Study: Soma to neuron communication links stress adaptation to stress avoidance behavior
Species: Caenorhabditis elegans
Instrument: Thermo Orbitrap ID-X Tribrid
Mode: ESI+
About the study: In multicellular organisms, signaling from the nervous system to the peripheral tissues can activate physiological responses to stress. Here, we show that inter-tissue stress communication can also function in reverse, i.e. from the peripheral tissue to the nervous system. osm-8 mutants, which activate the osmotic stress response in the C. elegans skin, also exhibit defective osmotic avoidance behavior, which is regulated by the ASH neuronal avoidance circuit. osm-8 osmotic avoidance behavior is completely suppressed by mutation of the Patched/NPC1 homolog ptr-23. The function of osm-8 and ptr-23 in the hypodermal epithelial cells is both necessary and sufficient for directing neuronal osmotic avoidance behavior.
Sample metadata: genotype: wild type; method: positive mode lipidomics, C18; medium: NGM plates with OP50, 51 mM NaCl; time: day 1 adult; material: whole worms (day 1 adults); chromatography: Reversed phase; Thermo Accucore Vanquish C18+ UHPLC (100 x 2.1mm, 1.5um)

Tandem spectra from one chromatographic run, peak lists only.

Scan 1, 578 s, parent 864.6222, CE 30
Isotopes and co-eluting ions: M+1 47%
184.0732 = 100.0
806.5705 = 5.8

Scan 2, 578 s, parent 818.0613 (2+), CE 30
184.0733 = 100.0
524.3180 = 5.1
612.5014 = 4.5
633.4884 = 4.2
634.4877 = 27.7
635.4973 = 5.7
645.4847 = 15.5
646.4921 = 6.9
649.5233 = 4.9
758.4865 = 16.5
759.4843 = 4.1
769.4834 = 7.9
770.4844 = 4.7
828.5505 = 5.7

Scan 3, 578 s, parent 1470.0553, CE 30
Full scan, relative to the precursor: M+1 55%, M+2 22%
157.9676 = 4.9
184.0734 = 100.0
322.0456 = 5.2
837.9528 = 5.4
1093.6130 = 5.3
1420.5416 = 6.0

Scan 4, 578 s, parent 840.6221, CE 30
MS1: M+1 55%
184.0731 = 100.0
782.5728 = 7.3

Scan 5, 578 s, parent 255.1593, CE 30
53.7964 = 95.1
99.3666 = 84.2
213.6125 = 84.4
238.4492 = 100.0
246.9222 = 87.1

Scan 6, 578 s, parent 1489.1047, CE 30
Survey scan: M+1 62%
184.0733 = 100.0
185.0765 = 5.6
744.5540 = 5.8

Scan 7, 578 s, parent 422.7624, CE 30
102.8525 = 56.9
119.1169 = 59.0
341.1768 = 100.0
350.9244 = 58.3
408.4938 = 65.2

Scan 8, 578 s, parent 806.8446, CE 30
184.0734 = 100.0

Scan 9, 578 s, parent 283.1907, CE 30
51.3065 = 99.8
56.2327 = 96.1
63.2302 = 99.3
101.5353 = 100.0
102.6212 = 98.1

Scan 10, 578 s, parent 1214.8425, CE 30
172.7107 = 14.6
184.0734 = 100.0
194.9330 = 13.6
645.4877 = 28.4

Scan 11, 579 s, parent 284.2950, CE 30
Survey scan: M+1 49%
62.9165 = 44.6
121.1012 = 41.5
132.0439 = 36.6
189.9629 = 36.9
284.2937 = 100.0

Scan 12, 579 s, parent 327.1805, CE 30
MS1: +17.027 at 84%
62.7843 = 86.3
272.1245 = 100.0
275.1050 = 96.0

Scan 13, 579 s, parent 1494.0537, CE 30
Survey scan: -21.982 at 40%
184.0732 = 100.0
462.1251 = 5.0
535.4511 = 4.3
806.5671 = 8.8

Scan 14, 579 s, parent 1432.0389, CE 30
184.0730 = 100.0
293.8289 = 8.2
365.3214 = 8.0
373.4343 = 7.8
397.7258 = 8.4
989.3291 = 8.0

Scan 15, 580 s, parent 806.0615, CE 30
184.0734 = 100.0

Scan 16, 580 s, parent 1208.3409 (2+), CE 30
184.0735 = 100.0
427.9524 = 18.5
480.1440 = 16.4
539.1836 = 17.5
621.4720 = 18.1
645.4859 = 30.3
828.5405 = 18.9
912.6016 = 17.9
1158.3372 = 18.3
2231.1765 = 17.2
2384.7156 = 16.7

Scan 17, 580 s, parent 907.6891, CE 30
309.8947 = 100.0
547.2311 = 91.3
671.9346 = 92.0

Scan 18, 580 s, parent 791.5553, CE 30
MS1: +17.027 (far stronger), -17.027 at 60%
146.9816 = 20.6
184.0733 = 100.0
283.0125 = 8.5
286.3266 = 9.1
575.5018 = 13.2
623.5019 = 19.4

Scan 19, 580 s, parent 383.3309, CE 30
51.4299 = 29.8
65.2276 = 25.3
71.0844 = 31.3
97.3145 = 26.5
383.3311 = 100.0

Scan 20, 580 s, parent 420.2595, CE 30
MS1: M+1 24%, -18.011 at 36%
191.1856 = 83.9
226.0536 = 100.0
228.2799 = 92.3

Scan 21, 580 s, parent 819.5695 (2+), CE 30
173.9054 = 4.8
180.8884 = 4.8
181.1430 = 5.0
184.0730 = 100.0
189.0322 = 5.6
443.1756 = 5.6
650.5234 = 10.6

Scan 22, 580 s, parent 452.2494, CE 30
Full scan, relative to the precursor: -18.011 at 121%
57.6012 = 83.5
81.4006 = 95.8
84.3305 = 100.0
114.7744 = 93.6
176.9140 = 84.3

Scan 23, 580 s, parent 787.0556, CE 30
86.0964 = 6.2
146.9819 = 5.8
184.0733 = 100.0
185.0772 = 32.2
186.0776 = 32.9
187.0807 = 7.1
570.5478 = 4.0
645.4825 = 4.1

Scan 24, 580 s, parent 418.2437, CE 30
77.3339 = 91.5
132.9296 = 100.0
237.2614 = 94.4

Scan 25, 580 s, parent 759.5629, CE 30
102.0604 = 5.6
178.8732 = 5.8
184.0734 = 100.0
185.0774 = 35.3
186.0784 = 22.3
234.0957 = 5.7
570.5492 = 81.7
571.5567 = 11.3

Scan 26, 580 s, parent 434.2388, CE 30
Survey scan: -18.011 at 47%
54.0246 = 82.5
56.8962 = 73.3
57.0124 = 91.8
59.0110 = 80.5
140.0562 = 91.5
245.9746 = 100.0

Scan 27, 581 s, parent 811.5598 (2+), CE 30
184.0731 = 100.0
185.0765 = 13.2
186.0781 = 18.9
387.3867 = 7.0
625.5175 = 13.0
645.4966 = 11.0
816.5555 = 9.6

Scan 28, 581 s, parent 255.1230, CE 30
89.6482 = 82.1
92.9110 = 89.1
118.2271 = 82.5
121.6060 = 83.9
123.8261 = 93.8
195.1362 = 100.0

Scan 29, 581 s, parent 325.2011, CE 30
56.9901 = 90.5
167.8130 = 100.0
290.8538 = 86.5
317.1866 = 94.8

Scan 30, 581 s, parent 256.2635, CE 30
53.7277 = 24.7
55.8510 = 26.2
62.7822 = 27.7
68.0051 = 23.2
93.6555 = 29.3
250.1966 = 27.1
256.2645 = 100.0

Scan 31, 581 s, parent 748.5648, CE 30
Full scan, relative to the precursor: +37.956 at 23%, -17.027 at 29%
184.0732 = 100.0
185.0768 = 39.1
186.0772 = 36.9
187.0807 = 7.9
254.2123 = 4.4

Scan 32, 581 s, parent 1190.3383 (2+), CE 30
184.0737 = 100.0
396.8607 = 25.1
498.9502 = 35.1
615.7891 = 25.3
637.6514 = 25.0
752.1307 = 24.4
882.6361 = 26.4

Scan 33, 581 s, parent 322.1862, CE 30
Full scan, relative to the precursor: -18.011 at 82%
97.8649 = 95.3
100.0155 = 98.5
141.1565 = 94.5
162.1703 = 100.0

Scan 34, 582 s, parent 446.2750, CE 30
68.7502 = 98.6
236.7655 = 100.0

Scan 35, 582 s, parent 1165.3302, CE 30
133.9488 = 28.1
145.1823 = 23.6
184.0735 = 100.0
274.2639 = 26.0
361.7704 = 25.8
578.1750 = 22.8
1079.6389 = 30.8

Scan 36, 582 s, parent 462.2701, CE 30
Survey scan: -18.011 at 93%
52.1688 = 76.7
79.7093 = 92.9
95.7347 = 100.0
99.3330 = 79.1
122.4020 = 99.7
142.2083 = 82.9
172.3601 = 79.5
326.3831 = 82.9

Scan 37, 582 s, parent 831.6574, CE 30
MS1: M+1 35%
184.0732 = 100.0

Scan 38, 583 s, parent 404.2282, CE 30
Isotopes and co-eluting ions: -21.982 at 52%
54.4863 = 83.8
58.9650 = 91.0
74.6046 = 97.8
84.7473 = 91.8
88.1112 = 100.0
137.6046 = 83.0
186.5245 = 78.4
320.4383 = 91.4

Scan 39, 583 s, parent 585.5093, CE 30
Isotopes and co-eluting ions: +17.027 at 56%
80.9094 = 43.7
113.0595 = 100.0
173.0823 = 52.7
282.2070 = 47.7

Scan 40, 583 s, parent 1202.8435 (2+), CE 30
184.0742 = 100.0
228.2987 = 21.9
445.9747 = 20.2
567.4797 = 20.6

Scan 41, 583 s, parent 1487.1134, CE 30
184.0732 = 100.0
744.5529 = 9.4

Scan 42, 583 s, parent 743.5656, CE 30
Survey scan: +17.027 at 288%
184.0733 = 100.0

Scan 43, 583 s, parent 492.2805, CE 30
77.0276 = 85.4
113.9314 = 79.0
115.1206 = 86.6
163.0860 = 82.8
186.1254 = 85.6
200.1715 = 80.2
269.1071 = 84.1
279.7437 = 91.6
294.0232 = 82.3
322.8169 = 100.0
334.9185 = 87.4
404.1116 = 81.7
407.8781 = 97.0
445.9171 = 80.5

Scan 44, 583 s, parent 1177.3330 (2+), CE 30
184.0732 = 100.0
256.9608 = 12.4
324.5189 = 14.8
350.5093 = 12.5
1619.2585 = 12.7

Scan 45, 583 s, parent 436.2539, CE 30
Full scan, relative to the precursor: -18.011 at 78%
65.0690 = 79.6
74.0112 = 72.8
79.1125 = 78.0
145.9731 = 79.8
149.0233 = 100.0
245.8570 = 86.4

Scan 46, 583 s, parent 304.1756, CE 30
52.5540 = 92.5
66.8516 = 100.0
70.3066 = 83.0
70.7522 = 93.9
85.0749 = 92.6
96.6131 = 92.5
96.8860 = 94.1
97.6353 = 90.7
146.5693 = 88.0
207.5030 = 96.6

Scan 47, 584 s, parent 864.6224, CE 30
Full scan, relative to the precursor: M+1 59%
184.0733 = 100.0
474.1417 = 4.3
517.7504 = 4.3

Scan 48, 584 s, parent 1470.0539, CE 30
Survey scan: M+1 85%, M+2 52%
184.0733 = 100.0
442.9301 = 6.2
617.7452 = 6.4
668.1926 = 6.2
744.5703 = 9.5

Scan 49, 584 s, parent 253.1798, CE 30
51.5604 = 98.6
52.5997 = 93.6
83.8401 = 100.0
122.7923 = 89.1
193.2352 = 96.2

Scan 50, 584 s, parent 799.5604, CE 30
86.0963 = 12.7
184.0733 = 100.0
185.0775 = 24.2
186.0789 = 24.5

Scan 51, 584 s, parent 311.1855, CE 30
65.6890 = 83.3
66.3668 = 100.0
90.9557 = 88.8
117.7154 = 78.5
167.1802 = 82.4
202.7581 = 77.3

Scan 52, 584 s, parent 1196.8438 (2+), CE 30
184.0736 = 100.0
221.5750 = 20.1
234.3369 = 17.2
323.3824 = 16.8
1318.2606 = 21.5

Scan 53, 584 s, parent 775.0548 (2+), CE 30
184.0732 = 100.0
226.3520 = 10.4
440.3234 = 10.9
490.4086 = 10.3
658.5541 = 10.6

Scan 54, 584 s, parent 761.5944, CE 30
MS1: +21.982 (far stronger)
108.1984 = 28.3
110.6386 = 26.2
138.1476 = 29.2
184.0736 = 100.0
383.6255 = 28.2
572.5537 = 63.0

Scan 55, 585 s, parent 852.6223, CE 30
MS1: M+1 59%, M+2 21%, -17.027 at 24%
146.9818 = 79.1
184.0730 = 52.4
185.0774 = 10.4
308.9283 = 6.6
370.8311 = 6.3
671.5013 = 100.0
795.4954 = 23.6

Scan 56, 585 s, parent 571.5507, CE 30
67.0543 = 13.8
81.0701 = 22.1
95.0856 = 33.3
109.1014 = 15.5
121.1009 = 22.6
167.0474 = 13.3
167.8899 = 14.3
273.3019 = 16.5
571.5494 = 100.0

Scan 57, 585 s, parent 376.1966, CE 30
68.1427 = 87.6
95.1769 = 94.4
228.2096 = 100.0

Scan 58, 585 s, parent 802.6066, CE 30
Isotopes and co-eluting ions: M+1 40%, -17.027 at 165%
184.0732 = 100.0
744.5601 = 5.8

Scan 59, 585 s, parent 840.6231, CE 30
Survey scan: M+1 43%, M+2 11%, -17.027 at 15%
184.0732 = 100.0

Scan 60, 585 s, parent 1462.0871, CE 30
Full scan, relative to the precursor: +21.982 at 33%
184.0732 = 100.0
718.5399 = 6.2
744.5593 = 6.4
